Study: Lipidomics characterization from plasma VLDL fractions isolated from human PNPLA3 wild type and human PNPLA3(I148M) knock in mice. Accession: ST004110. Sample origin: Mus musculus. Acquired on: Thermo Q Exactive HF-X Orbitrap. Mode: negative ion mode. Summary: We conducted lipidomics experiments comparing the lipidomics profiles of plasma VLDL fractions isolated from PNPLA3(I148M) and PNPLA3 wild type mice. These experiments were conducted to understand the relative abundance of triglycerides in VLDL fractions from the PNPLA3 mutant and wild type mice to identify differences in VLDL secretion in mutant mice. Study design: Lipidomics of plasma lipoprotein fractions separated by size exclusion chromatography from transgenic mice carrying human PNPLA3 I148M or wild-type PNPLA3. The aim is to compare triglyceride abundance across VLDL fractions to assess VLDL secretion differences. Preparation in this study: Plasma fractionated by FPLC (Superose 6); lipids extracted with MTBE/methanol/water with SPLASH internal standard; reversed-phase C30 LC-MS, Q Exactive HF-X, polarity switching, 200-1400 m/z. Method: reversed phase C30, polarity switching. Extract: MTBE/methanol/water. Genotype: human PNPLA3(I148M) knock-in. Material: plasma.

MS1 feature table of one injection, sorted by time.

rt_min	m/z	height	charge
19.58	292.0904	8.9e4	-
19.58	427.1566	8.8e4	-
19.61	695.6564	8.7e4	-
19.62	472.9359	9.1e4	-
19.62	262.1239	8.4e4	-
19.62	337.9067	8.4e4	-
19.62	213.0992	8.3e4	-
19.62	550.9453	8.3e4	-
19.64	329.0972	8.0e4	-
19.65	259.9360	9.8e4	-
19.65	212.9877	9.0e4	-
19.65	367.9073	8.6e4	-
19.68	538.5293	1.1e5	-
19.68	248.8302	9.8e4	-
19.68	372.1271	8.8e4	-
19.71	524.5134	9.4e4	-
19.71	607.6044	8.5e4	-
19.72	231.0486	8.1e4	-
19.74	736.5864	9.2e4	-
19.77	390.8711	1.0e5	-
19.77	212.9107	9.3e4	-
19.78	428.9641	1.0e5	-
19.80	523.5102	2.1e5	-
19.80	249.1169	8.2e4	-
19.83	348.8701	3.2e5	-
19.83	248.9495	2.7e5	-
19.83	557.8351	2.2e5	-
19.83	498.7855	2.1e5	-
19.83	285.9093	9.0e4	-
19.83	635.6352	8.4e4	-
19.83	367.9074	8.0e4	-
19.84	588.8362	8.6e4	-
19.85	249.0502	3.9e5	-
19.85	249.0040	2.7e5	-
19.85	852.9640	7.9e4	-
19.88	248.9446	2.6e5	-
19.91	719.5874	9.0e4	-
19.93	248.9059	3.0e5	-
19.94	654.8259	9.8e4	-
19.96	249.1184	9.1e4	-
19.97	273.1205	8.8e4	-
19.97	266.9103	8.8e4	-
19.97	723.6880	8.7e4	-
19.99	457.1673	8.9e4	-
20.00	537.5261	2.1e5	-
20.00	245.9890	9.7e4	-
20.00	314.1091	9.7e4	-
20.00	466.9452	7.8e4	-
20.02	296.9820	1.0e5	-
20.03	230.0415	9.5e4	-
20.06	399.9602	9.6e4	-
20.06	538.9267	9.5e4	-
20.06	344.0910	8.0e4	-
20.07	249.0019	2.5e5	-
20.07	292.0904	9.1e4	-
20.09	202.9180	1.2e5	-
20.09	264.9345	1.0e5	-
20.10	342.0534	8.9e4	-
20.12	472.9362	9.1e4	-
20.12	793.6302	8.6e4	-
20.12	427.1568	8.1e4	-
20.13	656.8859	8.7e4	-
20.15	346.8724	2.5e5	-
20.16	300.9762	7.8e4	-
20.18	260.9163	8.4e4	-
20.19	374.9072	1.1e5	-
20.20	278.1111	1.1e5	-
20.20	241.0948	8.1e4	-
20.22	315.0819	8.6e4	-
20.23	621.6202	1.1e5	-
20.23	500.9067	1.0e5	-
20.23	346.9976	8.3e4	-
20.23	596.5717	8.2e4	-
20.25	248.9972	3.3e5	-
20.26	538.5292	9.5e4	-
20.26	269.1401	8.2e4	-
20.28	551.5417	2.3e5	-
20.28	568.8927	1.0e5	-
20.28	439.8893	1.0e5	-
20.28	204.9701	8.5e4	-
20.28	594.9643	8.0e4	-
20.28	542.8548	7.8e4	-
20.29	522.9111	8.8e4	-
20.29	625.5774	8.1e4	-
20.29	586.8380	7.9e4	-
20.34	286.1163	8.0e4	-
20.34	426.9852	7.9e4	-
20.35	225.8971	1.2e5	-
20.35	743.5962	1.0e5	-
20.37	249.0065	3.0e5	-
20.37	294.1795	9.5e4	-
20.38	607.6045	8.9e4	-
20.38	737.5826	8.3e4	-
20.39	317.9658	1.2e5	-
20.39	610.8436	8.4e4	-
20.39	399.1506	8.0e4	-
20.42	372.1271	1.0e5	-
20.42	656.8232	8.8e4	-
20.44	492.8562	7.9e4	-
20.45	566.5604	1.1e5	-
20.45	656.8860	8.6e4	-
20.45	568.8920	8.0e4	-
20.47	315.0820	8.5e4	-
20.47	400.1090	8.5e4	-
20.48	702.5883	9.6e4	-
20.48	344.0912	9.5e4	-
20.48	506.8727	8.6e4	-
20.48	262.9896	8.1e4	-
20.48	580.5769	7.9e4	-
20.50	719.5873	9.4e4	-
20.50	231.0487	9.1e4	-
20.51	229.9375	8.9e4	-
20.51	399.9604	8.7e4	-
20.51	331.1128	8.1e4	-
20.53	384.9488	1.4e5	-
20.53	247.0941	1.1e5	-
20.53	248.8266	9.4e4	-
20.54	249.0233	8.9e4	-
20.55	385.1348	8.0e4	-
20.57	367.9072	9.3e4	-
20.57	257.1255	8.4e4	-
20.58	241.0947	1.1e5	-
20.58	743.5964	8.2e4	-
20.60	276.1038	8.2e4	-
20.61	498.7853	1.2e5	-
20.61	793.6306	9.7e4	-
20.63	249.2139	1.2e5	-
20.64	346.8723	3.7e5	-
20.64	248.9450	2.4e5	-
20.64	224.9699	1.5e5	-
20.64	250.1605	1.1e5	-
20.66	249.0058	2.6e5	-
20.66	248.8297	1.0e5	-
20.66	356.9014	9.6e4	-
20.66	428.1017	9.5e4	-
20.67	244.1067	8.9e4	-
20.69	348.8701	2.4e5	-
20.69	344.0911	9.2e4	-
20.69	588.8355	8.3e4	-
20.70	426.9852	1.0e5	-
20.70	798.6076	8.0e4	-
20.71	552.5449	1.0e5	-
20.71	266.9104	9.0e4	-
20.73	249.0233	1.3e5	-
20.73	249.1185	9.3e4	-
20.73	494.8528	7.8e4	-
20.74	249.0065	2.9e5	-
20.74	538.5295	8.3e4	-
20.74	247.7943	7.9e4	-
20.76	331.1129	7.8e4	-
20.77	300.9763	8.7e4	-
20.79	557.8344	1.5e5	-
20.79	224.9699	1.2e5	-
20.79	427.1567	9.2e4	-
20.79	679.6628	8.6e4	-
20.80	456.8982	1.1e5	-
20.80	514.9216	1.1e5	-
20.80	552.5451	8.8e4	-
20.80	557.5035	8.8e4	-
20.82	249.1497	8.1e4	-
20.82	514.8943	8.1e4	-
20.83	396.8917	1.0e5	-
20.83	719.5876	8.8e4	-
20.83	653.6090	8.4e4	-
20.83	596.5721	8.1e4	-
20.85	508.8940	8.4e4	-
20.86	514.4547	9.0e4	-
20.86	421.9426	8.5e4	-
20.86	574.8847	8.3e4	-
20.87	622.8619	8.6e4	-
20.87	304.1269	8.0e4	-
20.89	510.8826	1.0e5	-
20.90	249.0060	3.1e5	-
20.90	548.8833	9.6e4	-
20.90	315.1035	8.5e4	-
20.92	506.8719	8.3e4	-
20.93	243.0604	1.1e5	-
20.93	724.6907	9.8e4	-
20.93	556.8715	9.5e4	-
20.93	522.9110	9.0e4	-
20.93	426.9512	8.8e4	-
20.95	248.9402	3.1e5	-
20.95	317.9657	1.1e5	-
20.95	756.9465	8.6e4	-
20.95	262.9895	8.4e4	-
20.95	344.0911	8.0e4	-
20.96	262.0753	1.2e5	-
20.96	793.6301	9.8e4	-
20.98	224.9657	1.6e5	-
21.02	315.1426	1.0e5	-
21.04	622.8620	9.9e4	-
21.06	248.9430	2.7e5	-
21.06	384.0838	1.3e5	-
21.08	580.5764	9.8e4	-
21.08	372.1268	8.2e4	-
21.08	212.9106	7.8e4	-
21.09	327.0927	8.2e4	-
21.11	457.1676	8.5e4	-
21.12	482.9578	1.7e5	-
21.12	358.0860	9.4e4	-
